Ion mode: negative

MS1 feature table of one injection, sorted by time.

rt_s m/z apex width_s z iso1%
431 300.037 6.0e4 10 - -
431 125.025 5.8e4 7 - -
431 413.084 5.6e4 9 - -
431 369.068 5.6e4 9 - -
431 246.031 5.5e4 4 - -
431 509.079 5.5e4 7 - -
431 536.107 5.4e4 10 - -
431 382.052 5.2e4 16 - -
431 341.063 5.2e4 9 - -
431 253.032 5.2e4 8 - -
431 286.057 5.1e4 7 - -
431 199.025 4.8e4 7 - -
431 151.052 4.7e4 10 - -
431 318.053 4.4e4 4 - -
431 569.101 4.0e4 6 - -
431 418.068 3.9e4 4 - -
431 362.074 3.7e4 9 - -
431 480.103 3.6e4 7 - -
431 448.092 3.6e4 9 - -
431 320.044 3.6e4 10 - -
431 519.063 3.6e4 9 - -
431 352.054 3.6e4 12 - -
432 319.048 1.4e5 8 - -
432 406.068 8.2e4 7 - -
432 381.085 7.6e4 9 - -
432 426.105 5.6e4 7 - -
432 255.063 4.6e4 10 - -
432 158.023 4.0e5 9 - -
432 176.020 3.2e5 15 - -
432 247.046 2.6e5 8 - -
432 221.067 2.5e5 12 - -
432 288.976 2.3e5 6 - -
432 157.026 2.3e5 9 - -
432 124.004 2.3e5 9 - -
432 143.035 1.9e5 9 - -
432 159.030 1.8e5 9 - -
432 321.064 1.8e5 13 1 14
432 113.036 1.6e5 47 - -
432 219.015 1.6e5 15 - -
432 367.070 1.4e5 10 - -
432 351.075 1.1e5 16 - -
432 403.070 1.0e5 9 - -
432 349.043 9.2e4 6 - -
432 201.004 7.4e4 7 - -
432 275.022 6.7e4 7 - -
432 215.057 6.0e4 10 - -
432 480.119 5.3e4 7 - -
432 208.010 5.1e4 12 - -
432 186.041 4.1e4 9 - -
432 229.036 3.9e4 6 - -
432 256.094 3.6e4 6 - -
433 345.047 2.5e5 9 1 12
433 275.041 2.0e5 10 - -
433 394.069 1.6e5 12 - -
433 368.048 8.5e4 18 - -
433 263.041 5.3e4 13 - -
433 545.059 4.1e4 9 - -
433 189.041 4.1e5 10 - -
433 537.073 2.7e5 8 1 19
433 353.037 2.2e5 12 1 12
433 245.031 1.9e5 12 - -
433 114.033 1.5e5 9 - -
433 365.054 1.5e5 9 1 10
433 346.060 1.2e5 15 1 28
433 249.062 1.2e5 9 - -
433 393.049 1.2e5 10 - -
433 441.070 1.1e5 10 1 12
433 389.054 8.6e4 15 - -
433 271.058 8.1e4 10 - -
433 421.080 7.3e4 10 - -
433 273.025 7.2e4 8 - -
433 504.081 6.3e4 9 - -
433 333.028 6.3e4 13 - -
433 555.086 6.2e4 7 - -
433 129.014 6.1e4 12 - -
433 188.021 5.8e4 30 - -
433 323.027 4.8e4 12 - -
433 322.042 4.4e4 12 - -
433 174.017 4.3e4 6 - -
433 366.073 4.2e4 6 - -
433 360.027 3.9e4 10 - -
433 387.038 3.9e4 7 - -
433 385.063 3.7e4 9 - -
435 273.073 3.4e5 9 1 12
435 449.106 2.3e5 9 1 24
435 376.034 8.5e4 11 - -
435 341.037 7.3e4 12 - -
435 349.023 5.6e4 10 - -
435 330.065 5.4e4 13 - -
435 154.015 1.4e5 25 - -
435 345.059 4.5e4 9 - -
436 359.074 5.0e4 13 - -
436 130.999 2.3e5 21 - -
436 307.031 1.2e5 10 - -
436 157.051 7.0e4 36 - -
436 331.031 6.6e4 11 - -
436 112.004 5.7e4 7 - -
436 154.058 4.9e4 10 - -
436 127.040 4.7e4 18 - -
436 109.041 4.6e4 6 - -
436 396.086 4.0e4 18 - -
438 321.028 3.7e4 12 - -
438 114.020 4.2e5 25 - -
438 289.021 1.9e5 21 - -
438 270.102 1.9e5 89 - -
438 361.023 1.4e5 9 - -
438 104.035 1.3e5 13 - -
438 126.905 1.2e5 9 - -
438 113.996 8.4e4 9 - -
438 129.015 8.0e4 35 - -
438 130.051 7.2e4 56 - -
438 378.037 6.0e4 9 - -
438 145.008 5.2e4 18 - -
438 112.999 4.7e4 6 - -
438 146.025 4.2e4 7 - -
438 371.975 4.1e4 10 - -
438 229.036 3.7e4 3 - -
439 374.055 1.6e5 12 1 28
439 373.023 9.0e4 13 - -
439 346.032 4.9e4 12 - -
439 151.061 1.2e5 16 - -
439 372.972 9.7e4 14 - -
439 201.088 6.1e4 15 - -
439 129.024 5.5e4 16 - -
439 149.046 4.3e4 13 - -
439 144.968 4.0e4 12 - -
439 168.031 3.6e4 10 - -
441 294.994 1.2e5 17 - -
441 344.032 1.0e5 15 - -
441 637.071 6.1e4 20 - -
441 390.037 4.8e5 12 - -
441 345.028 4.4e5 15 - -
441 408.060 4.2e5 13 1 7
441 390.049 3.1e5 10 - -
441 379.034 2.8e5 15 - -
441 426.070 2.2e5 3 - -
441 367.053 2.2e5 3 - -
441 408.047 2.1e5 19 - -
441 221.031 1.7e5 4 - -
441 375.039 1.4e5 3 - -
441 217.016 1.2e5 15 - -
441 392.064 1.2e5 12 - -
441 228.999 1.2e5 13 - -
441 397.044 9.6e4 3 - -
441 245.078 9.5e4 13 - -
441 129.025 8.9e4 16 - -
441 451.091 8.8e4 6 - -
441 172.958 7.6e4 22 - -
441 407.028 6.6e4 18 - -
441 232.047 6.5e4 18 - -
441 483.116 6.4e4 5 - -
441 244.047 6.1e4 4 - -
441 363.075 5.5e4 3 - -
441 123.057 5.4e4 30 - -
441 348.059 4.8e4 5 - -
441 421.043 4.7e4 6 - -
441 86.033 4.3e4 10 - -
441 112.040 3.7e4 18 - -
442 189.091 1.3e5 15 - -
442 404.053 9.3e4 16 - -
442 478.103 8.0e4 15 - -
442 186.087 6.7e4 12 - -
442 191.090 6.2e4 21 - -
442 444.096 4.7e4 4 - -
442 185.082 4.6e4 16 - -
442 505.064 4.4e4 13 - -
442 122.025 4.1e4 13 - -
444 469.084 1.4e5 27 - -
444 432.084 1.1e5 13 - -
444 449.075 8.8e4 22 - -
444 452.086 5.8e4 19 - -
444 96.009 5.6e4 15 - -
444 431.064 5.0e4 26 - -
444 129.058 4.7e4 12 - -
444 345.084 4.6e4 21 - -
444 364.083 3.8e4 9 - -
445 433.080 3.9e5 16 1 17
445 205.036 2.2e5 20 - -
445 272.041 1.9e5 22 1 12
445 187.098 1.8e5 16 - -
445 228.052 1.3e5 13 - -
445 303.036 1.3e5 20 - -
445 261.026 9.6e4 12 - -
445 193.036 7.0e4 13 - -
445 161.046 6.5e4 39 - -
445 477.070 6.4e4 22 - -
445 137.025 5.0e4 9 - -
445 100.041 4.2e4 9 - -
447 453.089 3.1e5 18 - -
447 265.057 2.9e5 13 - -
447 460.078 2.6e5 15 - -
447 487.095 1.7e5 26 1 24
447 305.052 1.4e5 25 - -
447 389.066 4.7e4 12 - -
447 479.086 4.2e5 21 1 23
447 531.117 2.9e5 13 1 22
447 405.085 2.5e5 26 1 18
447 153.020 9.5e4 26 - -
447 784.156 8.8e4 10 - -
447 260.054 8.5e4 18 - -
